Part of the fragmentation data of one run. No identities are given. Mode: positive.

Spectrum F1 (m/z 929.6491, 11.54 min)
929.649 (100), 869.617 (28), 870.626 (21), 735.515 (13), 871.640 (13), 461.305 (13), 553.399 (12), 926.639 (10), 332.145 (9), 349.176 (9), 817.528 (9), 872.590 (9), 848.643 (8), 434.213 (8), 626.403 (8), 927.644 (8), 445.915 (8), 787.613 (8)

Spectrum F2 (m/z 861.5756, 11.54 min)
861.570 (100), 689.422 (30), 858.600 (20), 567.256 (14), 553.389 (14), 313.183 (13), 801.551 (12), 802.545 (12), 859.631 (12), 859.722 (11), 583.253 (11), 755.550 (11), 584.253 (10), 746.480 (10), 859.584 (9), 566.247 (9), 568.260 (8), 749.435 (8)

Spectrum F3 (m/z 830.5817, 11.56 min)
830.573 (100), 828.555 (46), 770.552 (21), 295.117 (19), 334.164 (17), 771.559 (17), 288.159 (13), 768.538 (12), 277.105 (11), 658.423 (7), 306.170 (7), 249.111 (6), 718.457 (6), 374.161 (6), 316.153 (6), 260.163 (5), 302.171 (5), 769.545 (5)

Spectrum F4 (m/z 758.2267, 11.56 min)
758.221 (100), 281.050 (40), 359.029 (37), 299.061 (35), 221.083 (35), 503.113 (32), 713.378 (31), 361.029 (29), 355.068 (28), 239.094 (26), 415.037 (26), 282.048 (23), 300.061 (23), 225.041 (23), 341.015 (23), 714.394 (22), 149.043 (21), 504.099 (20)

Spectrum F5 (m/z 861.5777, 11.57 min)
861.569 (100), 567.258 (41), 859.589 (26), 583.251 (20), 568.257 (17), 351.102 (15), 802.554 (14), 801.545 (13), 566.242 (12), 689.429 (12), 586.270 (11), 859.680 (11), 146.118 (11), 859.637 (10), 858.604 (9), 585.268 (9), 690.412 (9), 758.514 (9)

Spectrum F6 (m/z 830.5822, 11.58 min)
830.573 (100), 334.165 (21), 770.550 (21), 828.557 (19), 295.122 (12), 288.162 (8), 270.151 (7), 658.426 (7), 718.451 (6), 771.563 (6), 352.175 (6), 277.106 (6), 710.533 (5), 306.172 (5), 768.533 (5), 598.404 (5), 316.155 (5), 659.432 (4)

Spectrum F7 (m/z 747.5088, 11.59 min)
709.380 (100), 747.501 (46), 710.383 (35), 711.380 (24), 251.091 (17), 744.536 (14), 745.538 (11), 205.085 (6), 743.524 (5), 575.351 (5), 687.476 (4), 269.101 (3), 632.412 (3)

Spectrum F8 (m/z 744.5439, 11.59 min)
744.536 (100), 251.091 (68), 742.521 (65), 709.381 (38), 205.085 (18), 269.101 (18), 632.412 (17), 631.397 (15), 630.393 (15), 575.353 (14), 687.479 (14), 633.417 (12), 635.374 (11), 195.001 (10), 403.206 (10), 317.174 (10), 233.079 (9), 684.514 (9)

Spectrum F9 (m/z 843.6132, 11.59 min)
843.607 (100), 783.589 (30), 323.161 (24), 217.105 (21), 784.573 (14), 601.416 (13), 839.572 (12), 649.474 (11), 762.589 (10), 564.247 (10), 671.446 (10), 839.501 (9), 782.564 (9), 617.502 (9), 841.598 (9), 506.191 (8), 353.270 (8), 246.123 (8)

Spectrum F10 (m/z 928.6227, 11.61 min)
928.612 (100), 344.189 (16), 869.611 (14), 868.582 (12), 621.258 (11), 372.183 (9), 749.518 (9), 925.646 (8), 621.290 (8), 870.617 (7), 390.188 (6), 431.096 (6), 373.179 (6), 326.171 (5), 328.190 (5), 369.190 (4), 751.527 (4), 486.277 (4)

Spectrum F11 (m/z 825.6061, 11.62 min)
334.167 (100), 770.551 (82), 352.180 (54), 288.159 (48), 477.317 (44), 270.149 (39), 771.541 (28), 332.146 (28), 314.138 (25), 768.546 (25), 274.174 (24), 823.566 (23), 350.166 (22), 656.417 (22), 769.554 (22), 658.427 (21), 636.452 (21), 325.192 (20)

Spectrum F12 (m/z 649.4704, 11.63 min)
649.465 (100), 647.449 (52), 213.076 (21), 535.320 (10), 537.340 (8), 477.319 (8), 589.444 (7), 195.067 (7), 423.203 (6), 425.211 (4), 305.171 (4), 149.058 (3), 365.191 (3), 478.323 (3), 424.201 (3), 538.345 (2), 167.071 (2), 590.449 (2)

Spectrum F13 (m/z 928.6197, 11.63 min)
928.612 (100), 390.191 (17), 868.590 (16), 372.181 (13), 344.182 (11), 326.176 (9), 869.612 (8), 354.170 (6), 280.172 (6), 925.642 (6), 696.444 (5), 757.479 (5), 808.572 (5), 813.531 (3), 321.185 (3), 373.190 (3), 327.177 (3), 816.482 (3)

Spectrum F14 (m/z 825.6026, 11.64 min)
825.597 (100), 477.318 (58), 334.165 (38), 486.354 (37), 770.556 (35), 288.161 (25), 768.529 (21), 653.444 (21), 823.603 (20), 478.323 (19), 286.145 (16), 656.414 (15), 389.202 (14), 710.543 (14), 332.151 (14), 242.155 (13), 277.112 (12), 361.217 (12)

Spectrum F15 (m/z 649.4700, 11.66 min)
647.449 (100), 649.464 (98), 213.076 (25), 535.321 (20), 423.197 (18), 589.444 (12), 536.326 (11), 305.168 (10), 477.319 (9), 537.336 (8), 365.195 (6), 211.062 (5), 306.174 (5), 590.445 (5), 195.065 (5), 214.083 (4), 149.059 (4), 587.440 (3)

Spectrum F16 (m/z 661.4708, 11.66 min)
661.462 (100), 269.110 (14), 659.474 (12), 549.338 (10), 377.197 (10), 659.419 (10), 507.328 (10), 365.135 (10), 489.327 (10), 659.516 (10), 477.309 (8), 548.356 (8), 162.093 (7), 395.198 (6), 396.219 (6), 308.143 (6), 475.261 (6), 603.459 (5)

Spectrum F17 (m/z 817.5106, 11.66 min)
749.514 (100), 750.519 (50), 751.524 (13), 815.576 (9), 495.293 (8), 747.493 (7), 496.294 (7), 687.478 (7), 814.667 (7), 814.566 (6), 749.629 (6), 315.863 (6), 259.078 (5), 497.296 (5), 299.072 (5), 771.485 (4), 813.572 (4), 748.496 (4)

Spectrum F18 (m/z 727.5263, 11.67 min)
293.172 (100), 250.144 (70), 269.099 (49), 207.131 (35), 222.160 (34), 251.091 (31), 311.258 (28), 686.464 (28), 252.094 (26), 194.130 (24), 208.132 (24), 615.392 (24), 725.026 (24), 187.072 (24), 381.228 (22), 453.197 (22), 685.432 (21), 205.086 (20)

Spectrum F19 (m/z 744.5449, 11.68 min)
744.539 (100), 251.091 (82), 269.103 (66), 233.081 (37), 687.480 (28), 205.086 (22), 742.522 (21), 684.517 (20), 575.356 (18), 572.394 (17), 308.151 (16), 252.094 (15), 223.097 (12), 187.075 (12), 632.414 (12), 515.334 (11), 270.107 (11), 627.459 (10)

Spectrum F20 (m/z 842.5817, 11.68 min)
842.574 (100), 346.163 (23), 318.170 (18), 782.550 (15), 783.556 (12), 775.534 (10), 364.175 (8), 347.166 (7), 328.151 (6), 840.622 (6), 670.432 (6), 282.150 (5), 587.346 (5), 839.602 (4), 319.174 (4), 722.533 (4), 839.487 (4), 617.507 (4)

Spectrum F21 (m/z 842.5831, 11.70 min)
842.575 (100), 775.532 (23), 346.166 (22), 782.558 (14), 776.534 (10), 300.161 (9), 318.172 (8), 347.167 (6), 670.428 (5), 364.173 (5), 328.156 (5), 730.451 (5), 783.560 (5), 282.150 (4), 722.528 (3), 301.163 (3), 319.171 (3), 587.363 (3)

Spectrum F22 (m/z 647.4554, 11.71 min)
647.448 (100), 211.063 (17), 535.320 (13), 475.304 (12), 536.331 (7), 363.176 (7), 423.197 (7), 645.485 (6), 474.291 (6), 364.181 (5), 424.207 (4), 537.329 (4), 587.437 (4), 193.049 (3), 251.049 (3), 476.304 (3), 207.133 (3), 222.156 (3)

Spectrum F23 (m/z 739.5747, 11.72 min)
308.149 (100), 572.391 (91), 684.522 (74), 575.425 (63), 632.413 (60), 244.134 (43), 570.372 (37), 290.138 (31), 576.428 (29), 630.405 (24), 195.007 (23), 234.148 (22), 262.144 (22), 573.391 (22), 227.198 (21), 288.132 (21), 216.137 (20), 631.409 (20)

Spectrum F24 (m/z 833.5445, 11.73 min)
833.539 (100), 830.581 (47), 831.580 (44), 295.120 (40), 277.105 (37), 775.529 (29), 829.596 (21), 296.121 (20), 476.299 (19), 259.098 (18), 364.171 (16), 773.516 (14), 249.112 (14), 278.107 (14), 346.161 (13), 250.115 (13), 776.533 (13), 549.283 (11)

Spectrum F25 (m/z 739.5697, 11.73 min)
739.559 (100), 308.148 (60), 684.516 (50), 575.427 (48), 576.433 (45), 572.392 (37), 262.143 (33), 251.093 (33), 632.412 (28), 520.292 (25), 570.378 (24), 174.133 (22), 630.399 (21), 280.153 (20), 306.130 (20), 460.265 (20), 400.250 (19), 244.135 (18)

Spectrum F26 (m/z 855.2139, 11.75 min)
855.208 (100), 372.101 (7), 355.071 (6), 371.102 (6), 357.068 (5), 285.011 (4), 852.243 (4), 447.120 (4), 361.027 (4), 356.071 (3), 373.101 (3), 300.064 (3), 445.123 (3), 374.102 (3), 853.578 (2), 281.049 (2), 358.070 (2), 359.033 (2)

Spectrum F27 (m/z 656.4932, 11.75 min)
656.486 (100), 225.075 (78), 549.338 (53), 544.361 (38), 546.376 (36), 437.215 (30), 432.235 (27), 489.319 (24), 547.381 (22), 467.337 (20), 207.067 (19), 601.441 (17), 377.195 (17), 179.070 (17), 161.058 (14), 434.251 (14), 197.079 (13), 545.365 (12)

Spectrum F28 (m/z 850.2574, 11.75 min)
355.070 (100), 371.102 (67), 356.071 (53), 359.029 (51), 299.061 (44), 445.121 (42), 285.012 (35), 372.100 (29), 281.051 (23), 223.064 (21), 446.121 (21), 357.070 (20), 297.084 (20), 341.018 (19), 848.560 (16), 850.246 (16), 267.001 (15), 373.100 (15)

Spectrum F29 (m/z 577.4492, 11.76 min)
577.443 (100), 295.186 (17), 575.382 (11), 575.424 (9), 535.247 (8), 297.192 (7), 253.144 (7), 537.230 (6), 538.233 (6), 295.037 (5), 463.302 (5), 296.196 (5), 331.051 (5), 519.216 (5), 233.154 (4), 237.142 (4), 225.071 (4), 283.275 (4)

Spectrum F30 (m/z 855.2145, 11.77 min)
855.206 (100), 356.071 (11), 355.071 (10), 357.067 (9), 359.027 (5), 299.063 (5), 372.103 (5), 286.009 (4), 223.064 (4), 371.102 (4), 447.119 (4), 285.010 (4), 342.020 (4), 361.026 (3), 281.053 (3), 373.098 (3), 217.104 (3), 445.124 (3)

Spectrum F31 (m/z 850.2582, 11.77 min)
355.071 (100), 371.102 (85), 356.071 (61), 445.120 (51), 299.064 (50), 372.101 (42), 223.064 (37), 359.029 (36), 357.070 (34), 373.101 (33), 285.011 (31), 341.016 (31), 281.050 (26), 446.120 (25), 267.000 (24), 850.251 (24), 297.083 (23), 447.117 (18)

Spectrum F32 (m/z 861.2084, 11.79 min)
858.206 (100), 859.205 (77), 857.202 (52), 861.213 (16), 776.525 (12), 519.301 (10), 858.609 (8), 859.473 (8), 858.507 (7), 775.523 (7), 859.577 (7), 146.982 (7), 583.258 (7), 609.269 (6), 858.559 (6), 503.250 (5), 801.534 (5)

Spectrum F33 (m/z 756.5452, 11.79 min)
756.539 (100), 320.150 (41), 696.516 (16), 584.391 (13), 644.409 (10), 292.154 (9), 321.152 (9), 302.138 (9), 274.144 (8), 256.134 (7), 585.394 (6), 472.266 (6), 317.173 (5), 645.413 (5), 338.159 (4), 697.521 (4), 246.149 (3), 293.163 (2)

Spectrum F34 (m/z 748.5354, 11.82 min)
748.534 (100), 688.508 (25), 709.374 (22), 576.383 (17), 710.386 (14), 251.094 (12), 711.374 (12), 320.147 (11), 666.531 (11), 554.404 (9), 689.511 (9), 182.080 (7), 228.087 (7), 205.081 (6), 269.107 (6), 687.471 (6), 402.264 (6), 463.227 (6)

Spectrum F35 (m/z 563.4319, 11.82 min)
563.428 (100), 561.392 (15), 180.096 (12), 523.023 (9), 451.292 (8), 143.967 (8), 560.857 (7), 337.161 (5), 561.503 (5), 561.453 (5), 560.412 (5)

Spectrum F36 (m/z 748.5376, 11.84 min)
748.530 (100), 709.383 (41), 688.510 (35), 666.531 (26), 576.384 (25), 689.521 (25), 711.385 (24), 320.145 (22), 710.382 (21), 251.090 (17), 233.081 (17), 228.086 (16), 554.401 (15), 358.224 (15), 274.142 (15), 211.059 (14), 424.273 (14), 450.286 (14)

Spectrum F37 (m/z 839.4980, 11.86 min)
839.487 (100), 783.587 (97), 346.164 (86), 583.252 (59), 364.175 (52), 761.607 (52), 300.159 (44), 731.485 (39), 305.149 (33), 379.275 (32), 730.444 (32), 277.160 (31), 272.166 (30), 328.156 (29), 650.482 (29), 670.411 (28), 558.295 (28), 837.595 (28)

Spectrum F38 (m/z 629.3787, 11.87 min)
629.372 (100), 627.526 (14), 613.523 (9), 449.036 (9)

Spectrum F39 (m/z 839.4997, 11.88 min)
839.494 (100), 346.166 (75), 837.582 (40), 230.987 (39), 783.575 (39), 731.475 (32), 784.591 (32), 782.538 (31), 300.158 (28), 583.252 (27), 328.152 (26), 671.450 (25), 282.151 (24), 453.304 (24), 670.429 (21), 364.228 (20), 545.023 (19), 122.099 (18)

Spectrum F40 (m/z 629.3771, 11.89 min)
629.372 (100), 571.495 (7), 627.518 (7), 112.978 (7), 347.166 (7), 545.402 (7), 603.886 (7), 626.514 (6), 626.406 (5)

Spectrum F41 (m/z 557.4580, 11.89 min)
557.454 (100), 555.465 (10), 555.427 (9), 337.162 (9), 418.697 (7), 554.862 (5)

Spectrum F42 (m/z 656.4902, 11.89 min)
656.488 (100), 434.253 (45), 225.076 (43), 544.363 (34), 549.338 (33), 601.449 (31), 489.325 (28), 345.144 (26), 207.061 (23), 352.329 (20), 459.276 (20), 547.375 (19), 653.451 (19), 297.277 (17), 546.380 (17), 530.379 (15), 271.115 (15), 653.552 (14)

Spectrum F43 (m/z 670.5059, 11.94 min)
670.502 (100), 558.376 (28), 559.382 (23), 446.251 (20), 447.253 (8), 560.378 (6), 316.117 (5), 334.130 (4), 626.563 (3), 668.464 (3), 429.246 (3), 667.691 (2), 558.912 (2)

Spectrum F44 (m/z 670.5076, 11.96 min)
670.501 (100), 558.377 (32), 446.252 (15), 559.379 (9), 447.254 (6), 334.126 (5), 428.243 (4), 316.110 (2), 560.380 (2), 334.187 (1), 448.258 (1), 335.125 (1)

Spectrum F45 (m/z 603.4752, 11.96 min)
603.472 (100), 531.414 (41), 460.385 (11), 319.217 (11), 575.473 (11), 459.387 (10), 601.477 (10), 181.169 (9), 203.156 (8), 532.418 (8), 601.447 (7), 275.180 (5)

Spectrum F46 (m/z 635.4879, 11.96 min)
635.486 (100), 633.461 (28), 633.133 (11), 353.230 (8), 311.295 (7), 296.181 (5), 295.186 (5)

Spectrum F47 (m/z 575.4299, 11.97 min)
575.425 (100), 463.306 (17), 464.305 (9), 351.172 (7), 573.431 (6), 537.247 (5), 572.504 (3)

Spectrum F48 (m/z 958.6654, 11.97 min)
958.658 (100), 956.643 (52), 899.640 (26), 349.129 (20), 901.601 (18), 902.612 (16), 321.134 (12), 956.764 (12), 361.175 (12), 406.183 (10), 898.628 (10), 676.377 (9), 285.120 (8), 955.588 (8), 314.171 (7), 360.187 (7), 388.171 (7), 954.650 (7)

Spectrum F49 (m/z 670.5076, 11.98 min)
670.501 (100), 558.376 (35), 446.250 (20), 559.378 (11), 334.125 (5), 447.254 (4), 560.377 (3), 428.239 (2), 316.115 (2), 448.254 (1)

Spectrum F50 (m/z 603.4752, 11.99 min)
603.468 (100), 531.414 (25), 532.413 (16), 459.390 (11), 275.168 (10), 600.512 (10), 601.457 (9), 575.459 (7), 601.522 (6), 460.380 (5)

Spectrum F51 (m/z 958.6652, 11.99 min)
958.653 (100), 956.635 (34), 349.126 (25), 406.180 (15), 898.633 (14), 342.166 (13), 899.638 (12), 303.114 (12), 388.173 (11), 901.609 (10), 275.126 (9), 786.506 (9), 407.188 (8), 896.609 (8), 842.572 (8), 405.186 (7), 350.125 (7), 786.600 (7)

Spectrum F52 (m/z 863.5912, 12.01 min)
863.585 (100), 861.565 (75), 801.544 (36), 583.254 (33), 803.557 (25), 311.115 (25), 333.092 (21), 609.263 (19), 293.101 (16), 391.280 (14), 247.095 (13), 265.113 (13), 343.223 (11), 219.097 (11), 860.592 (11), 584.265 (11), 361.167 (10), 691.439 (10)

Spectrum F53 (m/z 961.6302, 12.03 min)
961.623 (100), 958.661 (66), 959.658 (57), 349.130 (40), 331.118 (17), 367.140 (16), 423.209 (15), 901.595 (13), 285.110 (11), 257.115 (11), 406.184 (10), 789.479 (10), 321.131 (9), 350.129 (9), 388.176 (9), 898.636 (9), 899.639 (7), 303.124 (7)

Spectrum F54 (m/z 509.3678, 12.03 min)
509.362 (100), 506.268 (8), 507.327 (6), 145.978 (6), 447.100 (5), 307.806 (4)

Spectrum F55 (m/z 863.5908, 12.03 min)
863.581 (100), 861.567 (93), 311.109 (27), 803.567 (25), 802.564 (20), 609.266 (19), 265.109 (19), 801.539 (18), 351.115 (18), 309.095 (15), 804.558 (14), 689.428 (14), 305.101 (13), 293.101 (13), 859.594 (12), 263.091 (11), 691.440 (11), 575.426 (10)

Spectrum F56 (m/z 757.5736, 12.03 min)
757.566 (100), 515.382 (18), 646.441 (12), 645.444 (11), 302.141 (9), 200.145 (9), 431.255 (8), 320.146 (8), 285.008 (8), 696.505 (8), 306.201 (7), 432.233 (7), 355.067 (6), 504.350 (6), 516.379 (6), 321.159 (6), 299.104 (6), 533.309 (6)

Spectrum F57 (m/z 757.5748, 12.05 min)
757.568 (100), 645.443 (26), 515.379 (26), 646.443 (13), 431.251 (10), 432.240 (10), 516.382 (9), 533.317 (6), 505.341 (5), 371.107 (5), 211.091 (5), 184.073 (5), 223.063 (4), 561.389 (4), 647.454 (4), 320.107 (3), 543.377 (3), 404.224 (3)

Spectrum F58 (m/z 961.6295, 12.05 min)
961.618 (100), 958.652 (86), 959.659 (48), 349.127 (38), 321.135 (17), 901.594 (14), 331.117 (14), 303.123 (13), 406.185 (13), 367.136 (11), 957.649 (10), 899.640 (10), 368.142 (8), 423.203 (8), 841.588 (8), 257.114 (7), 405.188 (7), 898.635 (7)

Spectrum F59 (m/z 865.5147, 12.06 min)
865.506 (100), 863.582 (59), 862.573 (27), 293.103 (21), 861.572 (18), 583.249 (14), 311.114 (9), 609.265 (9), 312.112 (8), 305.103 (7), 247.099 (7), 803.566 (7), 801.547 (7), 283.121 (6), 309.095 (6), 265.113 (5), 203.108 (5), 610.257 (5)

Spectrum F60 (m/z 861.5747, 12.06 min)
861.565 (100), 311.113 (44), 583.242 (28), 689.427 (27), 293.174 (24), 609.274 (22), 293.097 (21), 858.608 (21), 803.564 (20), 259.132 (19), 389.190 (19), 859.603 (19), 263.088 (18), 691.435 (17), 801.541 (17), 323.104 (16), 804.566 (16), 237.112 (15)

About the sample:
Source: Cyanobacteria
Instrument: maXis
Preparation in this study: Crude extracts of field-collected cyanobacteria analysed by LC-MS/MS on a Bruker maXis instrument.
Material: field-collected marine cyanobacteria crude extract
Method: maXis LC-MS/MS
Data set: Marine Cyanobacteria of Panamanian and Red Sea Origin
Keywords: cyanobacteria
MassIVE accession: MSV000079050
